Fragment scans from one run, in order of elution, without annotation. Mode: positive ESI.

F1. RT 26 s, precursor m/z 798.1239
```text
#1 160.0759 | 100
#2 161.0793 | 12
#3 177.1025 | 18
#4 178.1051 | 1
#5 622.0291 | 15
#6 623.0319 | 2
```

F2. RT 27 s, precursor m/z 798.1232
```text
#1 160.0759 | 100
#2 161.0794 | 11
#3 177.1027 | 16
#4 178.1057 | 2
#5 622.0283 | 16
#6 623.0304 | 2
```

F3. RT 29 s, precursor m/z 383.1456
```text
#1 117.0593 | 1
#2 120.0809 | 37
#3 121.0847 | 5
#4 131.0498 | 3
#5 132.0817 | 1
#6 160.0760 | 100
#7 161.0795 | 11
#8 166.0858 | 16
#9 167.0904 | 3
#10 177.1021 | 5
#11 203.0523 | 2
```

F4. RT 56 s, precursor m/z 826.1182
```text
#1 146.0600 | 3
#2 188.0713 | 33
#3 189.0743 | 6
#4 205.0976 | 14
#5 206.0996 | 2
#6 540.0044 | 2
#7 622.0282 | 100
#8 623.0317 | 15
#9 624.0347 | 2
```

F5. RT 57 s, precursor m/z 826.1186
```text
#1 146.0605 | 3
#2 188.0711 | 35
#3 189.0735 | 4
#4 205.0971 | 14
#5 206.1022 | 1
#6 540.0076 | 2
#7 622.0284 | 100
#8 623.0320 | 14
#9 624.0303 | 2
```

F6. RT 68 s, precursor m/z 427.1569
```text
#1 136.0621 | 5
#2 151.0061 | 3
#3 203.0520 | 10
#4 237.0075 | 3
#5 247.0929 | 5
#6 265.1052 | 10
#7 267.1237 | 3
#8 427.1566 | 100
```

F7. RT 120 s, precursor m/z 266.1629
```text
#1 84.0819 | 8
#2 109.0667 | 5
#3 112.1130 | 6
#4 119.0482 | 4
#5 123.0214 | 5
#6 123.0441 | 100
#7 165.0549 | 12
#8 222.1124 | 23
```

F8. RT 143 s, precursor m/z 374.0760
```text
#1 117.0332 | 7
#2 135.0443 | 12
#3 143.0022 | 2
#4 145.0285 | 14
#5 146.0316 | 2
#6 152.9875 | 3
#7 163.0397 | 100
#8 164.0427 | 12
#9 167.0010 | 2
#10 181.0493 | 2
#11 185.0193 | 4
#12 195.0006 | 2
#13 197.0407 | 3
#14 215.0541 | 5
#15 218.9945 | 3
#16 237.0117 | 2
#17 273.0335 | 2
#18 359.0741 | 3
```

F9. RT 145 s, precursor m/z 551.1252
```text
#1 145.0268 | 4
#2 163.0390 | 100
#3 164.0413 | 7
#4 167.0045 | 3
#5 177.0574 | 5
#6 213.0057 | 3
#7 218.9940 | 3
#8 249.0332 | 3
#9 273.0319 | 4
#10 281.0345 | 3
#11 349.0603 | 3
#12 351.0386 | 4
#13 377.0833 | 13
#14 387.0645 | 4
#15 393.0553 | 11
#16 411.0591 | 18
#17 429.0651 | 7
#18 430.0735 | 3
```

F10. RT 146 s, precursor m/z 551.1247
```text
#1 135.0428 | 5
#2 145.0279 | 6
#3 163.0390 | 100
#4 164.0416 | 14
#5 213.0084 | 3
#6 218.9978 | 6
#7 237.0057 | 4
#8 255.0183 | 6
#9 309.1306 | 3
#10 341.0543 | 3
#11 349.0195 | 4
#12 359.0725 | 3
#13 375.0410 | 6
#14 377.0871 | 18
#15 393.0452 | 7
#16 405.0747 | 5
#17 411.0622 | 10
#18 429.0743 | 8
```

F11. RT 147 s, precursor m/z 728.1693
```text
#1 163.0394 | 31
#2 164.0415 | 3
#3 185.0198 | 1
#4 197.0415 | 1
#5 215.0544 | 3
#6 355.1033 | 4
#7 359.0747 | 2
#8 374.0762 | 2
#9 377.0851 | 100
#10 378.0884 | 12
#11 411.0571 | 1
#12 585.1110 | 2
```

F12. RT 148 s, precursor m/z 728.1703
```text
#1 163.0391 | 35
#2 164.0432 | 5
#3 185.0203 | 2
#4 215.0543 | 3
#5 355.1040 | 6
#6 359.0746 | 2
#7 374.0749 | 2
#8 377.0851 | 100
#9 378.0887 | 12
#10 379.0886 | 1
#11 411.0616 | 1
#12 585.1095 | 1
#13 622.0315 | 1
```

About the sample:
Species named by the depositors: Homo sapiens
MS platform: maXis
Extract: ethanol
Material: tomatoes.A
Method: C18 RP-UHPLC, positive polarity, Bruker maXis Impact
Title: CIAO C18-LC-MS/MS Positive Polarity
Tags: fecal, plasma, food
